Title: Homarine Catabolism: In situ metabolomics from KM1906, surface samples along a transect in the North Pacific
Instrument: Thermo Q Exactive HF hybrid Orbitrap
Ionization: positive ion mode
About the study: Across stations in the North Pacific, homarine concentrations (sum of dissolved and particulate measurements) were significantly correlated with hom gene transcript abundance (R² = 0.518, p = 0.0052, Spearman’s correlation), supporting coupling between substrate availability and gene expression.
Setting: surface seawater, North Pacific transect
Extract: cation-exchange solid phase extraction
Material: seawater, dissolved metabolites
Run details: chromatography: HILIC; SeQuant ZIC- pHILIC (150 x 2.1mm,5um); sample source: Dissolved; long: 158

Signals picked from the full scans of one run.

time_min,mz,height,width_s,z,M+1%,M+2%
2.13,157.076,1.4e5,12,-,-,-
2.13,134.060,1.1e5,7,-,-,-
2.13,268.062,1.1e5,9,-,-,-
2.13,291.137,1.1e5,6,-,-,-
2.14,124.076,5.6e5,8,1,8,-
2.14,212.165,1.2e5,7,-,-,-
2.14,181.076,8.7e4,11,-,-,-
2.16,244.986,1.0e5,9,-,-,-
2.17,135.097,5.4e5,7,1,14,-
2.17,182.154,9.5e4,9,-,-,-
2.19,131.061,1.7e5,6,-,-,-
2.19,195.113,1.1e5,9,-,-,-
2.21,154.050,2.8e5,5,-,-,-
2.21,161.071,1.9e5,8,-,-,-
2.21,138.055,1.0e5,7,-,-,-
2.22,146.060,1.5e6,5,1,10,-
2.22,239.082,1.2e6,6,1,15,-
2.22,227.175,9.7e5,6,1,13,-
2.22,202.180,6.1e5,7,1,11,-
2.22,224.071,5.8e5,6,1,16,-
2.22,158.118,2.7e5,8,-,-,-
2.22,168.102,2.5e5,6,-,-,-
2.22,170.118,2.0e5,7,-,-,-
2.22,169.102,1.7e5,5,-,-,-
2.22,94.066,1.6e5,70,-,-,-
2.22,155.107,1.5e5,5,-,-,-
2.22,206.081,1.4e5,5,-,-,-
2.22,188.128,1.3e5,7,-,-,-
2.22,172.076,1.2e5,6,-,-,-
2.22,99.045,1.1e5,5,-,-,-
2.22,139.087,1.0e5,13,-,-,-
2.22,251.082,9.9e4,5,-,-,-
2.24,151.097,2.2e6,4,1,6,3
2.24,168.123,1.3e6,4,-,-,-
2.24,200.071,1.1e6,4,-,-,-
2.24,214.050,1.1e6,4,1,13,-
2.24,110.060,1.1e6,6,1,6,-
2.24,284.197,8.3e5,5,1,18,-
2.24,188.071,5.1e5,5,1,11,-
2.24,226.050,4.2e5,4,-,-,-
2.24,198.055,3.0e5,5,-,-,-
2.24,98.061,2.9e5,4,-,-,-
2.24,223.087,2.8e5,8,1,16,-
2.24,198.149,2.6e5,4,-,-,-
2.24,173.071,2.4e5,46,-,-,-
2.24,213.066,2.0e5,5,-,-,-
2.24,156.102,1.9e5,6,-,-,-
2.24,266.081,1.9e5,12,1,19,-
2.24,171.055,1.7e5,12,-,-,-
2.24,180.102,1.6e5,6,-,-,-
2.24,225.969,1.6e5,6,-,-,-
2.24,223.971,1.5e5,6,-,-,-
2.24,225.066,1.4e5,5,-,-,-
2.24,89.060,1.4e5,5,-,-,-
2.24,216.160,1.4e5,4,-,-,-
2.24,187.144,1.3e5,5,-,-,-
2.24,196.154,1.3e5,3,-,-,-
2.24,216.066,1.2e5,4,-,-,-
2.24,202.086,1.1e5,4,-,-,-
2.24,197.129,1.1e5,6,-,-,-
2.24,242.045,1.0e5,5,-,-,-
2.24,241.059,1.0e5,65,-,-,-
2.24,160.076,1.0e5,14,-,-,-
2.24,137.071,1.0e5,5,-,-,-
2.24,208.097,9.6e4,4,-,-,-
2.24,261.217,9.4e4,4,-,-,-
2.24,169.097,9.3e4,6,-,-,-
2.24,172.097,9.2e4,8,-,-,-
2.24,182.118,9.1e4,32,-,-,-
2.24,213.123,9.0e4,6,-,-,-
2.25,174.055,9.4e6,4,1,11,-
2.25,247.167,4.5e6,6,1,12,-
2.25,124.087,2.3e6,5,1,6,-
2.25,239.139,1.3e6,5,1,12,-
2.25,88.040,6.1e5,4,-,-,-
2.25,150.076,4.6e5,4,-,-,-
2.25,197.071,3.2e5,23,1,17,-
2.25,186.113,2.4e5,5,-,-,-
2.25,144.102,2.4e5,8,-,-,-
2.25,201.066,2.4e5,5,-,-,-
2.25,152.071,1.3e5,10,-,-,-
2.25,169.086,1.2e5,5,-,-,-
2.25,261.121,1.1e5,4,-,-,-
2.25,206.140,9.7e4,5,-,-,-
2.27,119.061,7.8e5,11,1,7,-
2.27,189.066,1.7e5,11,-,-,-
2.27,217.107,8.7e4,7,-,-,-
2.28,98.072,1.3e5,25,-,-,-
2.28,141.113,9.2e4,13,-,-,-
2.31,89.108,3.1e5,33,-,-,-
2.31,62.982,1.1e5,39,-,-,-
2.33,125.071,4.8e5,17,1,7,-
2.33,128.954,3.3e5,17,-,-,-
2.33,122.024,2.8e5,15,1,7,-
2.33,225.207,1.4e5,38,-,-,-
2.35,140.034,1.5e6,17,1,6,-
2.36,163.050,1.0e5,18,-,-,-
2.38,141.113,9.1e4,71,-,-,-
2.41,114.111,1.6e5,9,-,-,-
2.50,89.071,2.6e5,18,-,-,-
2.52,144.982,2.7e5,80,1,5,-
2.52,187.050,1.7e5,39,-,-,-
2.52,314.185,1.6e5,46,-,-,-
2.58,146.060,9.0e5,21,1,10,-
2.58,359.243,1.3e5,48,-,-,-
2.64,138.055,1.9e5,33,-,-,-
2.64,148.059,9.3e4,34,-,-,-
2.67,128.954,2.8e5,20,-,-,-
2.69,147.055,1.0e6,36,-,-,-
2.71,114.111,1.6e5,27,-,-,-
2.72,97.040,4.6e5,16,1,5,-
2.72,182.165,1.6e5,359,-,-,-
2.74,96.045,1.9e6,21,1,6,-
2.74,297.050,1.2e5,308,-,-,-
2.89,130.086,2.4e5,29,1,9,-
2.91,84.064,1.7e5,43,-,-,-
2.97,175.039,2.7e5,23,1,7,-
3.00,131.075,1.0e5,21,-,-,-
3.10,190.050,1.2e5,61,-,-,-
3.17,128.954,2.3e5,20,-,-,-
3.28,269.035,2.6e5,347,-,-,-
3.32,128.954,2.4e5,22,-,-,-
3.36,120.056,2.2e5,50,1,8,-
3.38,112.062,2.5e5,7,-,-,-
3.38,95.061,1.4e5,341,-,-,-
3.42,140.034,3.1e5,21,-,-,-
3.42,122.024,2.0e5,21,1,8,-
3.46,135.055,8.9e4,22,-,-,-
3.47,75.100,2.0e5,108,-,-,-
3.55,296.046,3.0e6,347,-,-,-
3.56,75.056,1.2e5,27,-,-,-
3.58,128.954,2.1e5,33,-,-,-
3.59,89.108,2.0e5,7,-,-,-
3.59,98.060,9.0e4,28,-,-,-
3.61,265.004,2.2e5,460,-,-,-
3.61,173.071,1.3e5,35,-,-,-
3.66,121.040,1.1e5,31,-,-,-
3.67,89.108,1.9e5,21,-,-,-
3.69,117.074,9.1e4,24,-,-,-
3.77,116.071,1.4e6,25,-,-,-
3.80,161.005,9.0e4,22,-,-,-
3.83,114.111,1.6e5,67,-,-,-
3.88,97.040,9.8e4,40,-,-,-
3.91,110.060,1.6e5,19,-,-,-
3.91,118.123,1.2e5,42,-,-,-
3.92,124.039,4.3e6,34,1,7,1
4.03,125.071,2.2e5,105,1,10,-
4.03,112.062,1.8e5,29,-,-,-
4.09,114.111,1.6e5,63,-,-,-
4.09,141.113,9.4e4,57,-,-,-
4.17,87.092,3.2e5,35,-,-,-
4.17,89.108,1.8e5,16,-,-,-
4.33,98.097,1.3e5,249,-,-,-
4.37,139.050,1.1e5,80,-,-,-
4.50,190.050,3.3e5,42,-,-,-
4.56,383.153,1.3e5,41,-,-,-
4.61,116.107,3.4e5,161,-,-,-
4.64,89.108,1.9e5,70,-,-,-
4.64,273.089,9.9e4,33,-,-,-
4.65,85.051,5.3e5,20,-,-,-
4.65,163.050,3.2e5,45,-,-,-
4.67,128.954,2.3e5,48,-,-,-
4.69,112.062,1.9e5,16,-,-,-
4.75,96.045,1.2e7,27,1,0,-
4.75,84.064,1.8e5,102,-,-,-
4.81,97.048,7.0e5,26,1,4,-
4.84,116.107,2.5e5,24,-,-,-
4.86,141.047,1.2e5,31,-,-,-
4.89,125.071,2.2e5,37,-,-,-
4.93,107.967,1.5e5,5,-,-,-
4.98,87.092,2.8e5,37,-,-,-
4.98,84.064,1.5e5,14,-,-,-
5.09,107.967,2.3e5,30,-,-,-
5.18,143.083,9.5e4,4,-,-,-
5.23,70.066,4.5e5,226,-,-,-
5.23,112.062,2.1e5,9,-,-,-
5.24,136.994,2.7e5,32,-,-,-
5.24,100.076,2.6e5,114,1,7,-
5.27,97.084,1.6e5,7,-,-,-
5.30,83.061,4.0e6,708,1,5,-
5.30,207.124,3.7e5,462,-,-,-
5.32,135.096,1.0e5,11,-,-,-
5.33,166.098,9.0e4,376,-,-,-
5.38,313.143,1.1e5,230,-,-,-
5.41,95.024,1.6e5,211,-,-,-
5.42,338.342,6.3e5,929,-,-,-
5.42,136.051,3.3e5,30,1,8,-
5.44,181.102,3.0e5,35,-,-,-
5.46,391.284,1.2e5,519,-,-,-
5.47,135.097,1.4e5,15,1,18,-
5.50,96.081,4.5e5,19,-,-,-
5.50,98.091,1.2e5,14,-,-,-
5.53,72.081,4.9e5,174,-,-,-
5.53,97.084,3.5e5,16,-,-,-
5.53,116.107,2.7e5,29,-,-,-
5.53,89.108,1.9e5,11,-,-,-
5.58,125.071,2.2e5,44,-,-,-
5.59,140.068,2.0e5,34,-,-,-
5.59,128.954,2.0e5,15,-,-,-
5.59,114.111,1.6e5,143,-,-,-
